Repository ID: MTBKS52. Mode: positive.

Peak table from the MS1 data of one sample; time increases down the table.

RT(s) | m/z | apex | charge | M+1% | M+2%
1086 | 361.788 | 1.1e1 | - | - | -
1087 | 500.767 | 1.9e1 | - | - | -
1087 | 117.932 | 1.8e1 | - | - | -
1087 | 155.996 | 1.7e1 | - | - | -
1088 | 411.776 | 8.1e0 | - | - | -
1088 | 193.925 | 9.8e1 | - | - | -
1088 | 108.964 | 1.3e1 | - | - | -
1088 | 277.895 | 1.1e1 | - | - | -
1089 | 398.770 | 1.9e1 | - | - | -
1089 | 146.940 | 7.1e0 | - | - | -
1089 | 254.868 | 8.9e0 | - | - | -
1089 | 477.738 | 6.1e0 | - | - | -
1089 | 577.682 | 5.1e0 | - | - | -
1090 | 107.958 | 9.1e0 | - | - | -
1090 | 128.957 | 9.8e1 | - | - | -
1091 | 310.853 | 2.8e1 | - | - | -
1091 | 140.960 | 1.3e1 | - | - | -
1091 | 151.955 | 1.1e1 | - | - | -
1091 | 262.870 | 1.6e1 | - | - | -
1092 | 338.856 | 4.5e1 | - | - | -
1092 | 147.974 | 2.1e1 | - | - | -
1092 | 125.466 | 6.2e0 | - | - | -
1092 | 352.881 | 8.2e0 | - | - | -
1092 | 365.805 | 6.1e0 | - | - | -
1093 | 182.989 | 7.1e1 | - | - | -
1093 | 100.510 | 2.0e1 | - | - | -
1093 | 165.455 | 2.6e1 | - | - | -
1093 | 114.075 | 9.4e0 | - | - | -
1094 | 186.963 | 6.5e1 | - | - | -
1094 | 111.975 | 4.4e1 | - | - | -
1094 | 139.021 | 8.6e0 | - | - | -
1095 | 114.969 | 4.6e1 | - | - | -
1095 | 117.941 | 2.7e1 | - | - | -
1095 | 480.709 | 7.1e0 | - | - | -
1095 | 363.804 | 2.5e1 | - | - | -
1096 | 148.976 | 7.5e0 | - | - | -
1096 | 410.813 | 8.1e0 | - | - | -
1096 | 103.960 | 8.1e0 | - | - | -
1097 | 377.789 | 6.1e0 | - | - | -
1097 | 100.929 | 3.0e0 | - | - | -
1098 | 128.954 | 7.8e1 | - | - | -
1098 | 126.966 | 1.2e1 | - | - | -
1098 | 138.979 | 8.1e0 | - | - | -
1098 | 182.984 | 4.8e1 | - | - | -
1099 | 234.952 | 3.3e1 | - | - | -
1099 | 223.927 | 4.1e0 | - | - | -
1099 | 439.810 | 4.1e0 | - | - | -
1100 | 121.970 | 4.1e0 | - | - | -
1100 | 385.833 | 9.1e0 | - | - | -
1100 | 105.957 | 6.1e0 | - | - | -
1101 | 201.001 | 7.1e0 | - | - | -
1103 | 128.958 | 7.4e1 | - | - | -
1103 | 101.967 | 5.1e0 | - | - | -
1103 | 431.769 | 5.1e0 | - | - | -
1103 | 149.963 | 1.7e1 | - | - | -
1103 | 146.947 | 1.5e1 | - | - | -
1104 | 247.876 | 7.1e0 | - | - | -
1104 | 144.940 | 7.1e0 | - | - | -
1104 | 187.969 | 5.1e0 | - | - | -
1105 | 109.961 | 4.1e0 | - | - | -
1105 | 406.819 | 7.1e0 | - | - | -
1105 | 336.850 | 6.1e0 | - | - | -
1105 | 171.994 | 4.1e0 | - | - | -
1106 | 100.511 | 7.1e0 | - | - | -
1106 | 311.836 | 7.1e0 | - | - | -
1106 | 398.742 | 4.1e0 | - | - | -
1106 | 293.853 | 1.2e1 | - | - | -
1106 | 211.937 | 8.1e0 | - | - | -
1106 | 356.801 | 3.0e0 | - | - | -
1107 | 114.968 | 2.4e1 | - | - | -
1108 | 126.976 | 1.0e1 | - | - | -
1108 | 169.988 | 6.1e0 | - | - | -
1108 | 166.450 | 5.1e0 | - | - | -
1108 | 151.946 | 3.0e0 | - | - | -
1108 | 124.965 | 3.0e0 | - | - | -
1109 | 309.853 | 2.5e0 | - | - | -
1109 | 147.954 | 7.1e0 | - | - | -
1109 | 138.971 | 4.1e0 | - | - | -
1109 | 223.070 | 3.0e0 | - | - | -
1110 | 156.969 | 1.0e1 | - | - | -
1110 | 110.027 | 7.1e0 | - | - | -
1110 | 598.698 | 2.0e0 | - | - | -
1110 | 100.930 | 6.1e0 | - | - | -
1111 | 186.961 | 3.8e1 | - | - | -
1111 | 338.848 | 2.1e1 | - | - | -
1111 | 184.987 | 9.1e0 | - | - | -
1111 | 410.769 | 6.1e0 | - | - | -
1111 | 119.054 | 3.0e0 | - | - | -
1112 | 195.944 | 5.1e0 | - | - | -
1112 | 111.035 | 1.0e1 | - | - | -
1112 | 137.960 | 6.1e0 | - | - | -
1112 | 195.903 | 3.0e0 | - | - | -
1113 | 129.969 | 5.1e0 | - | - | -
1113 | 169.973 | 3.0e0 | - | - | -
1113 | 117.940 | 3.9e1 | - | - | -
1113 | 156.978 | 9.1e0 | - | - | -
1114 | 552.718 | 3.0e0 | - | - | -
1114 | 132.945 | 2.0e0 | - | - | -
1114 | 146.948 | 2.2e1 | - | - | -
1114 | 105.964 | 9.1e0 | - | - | -
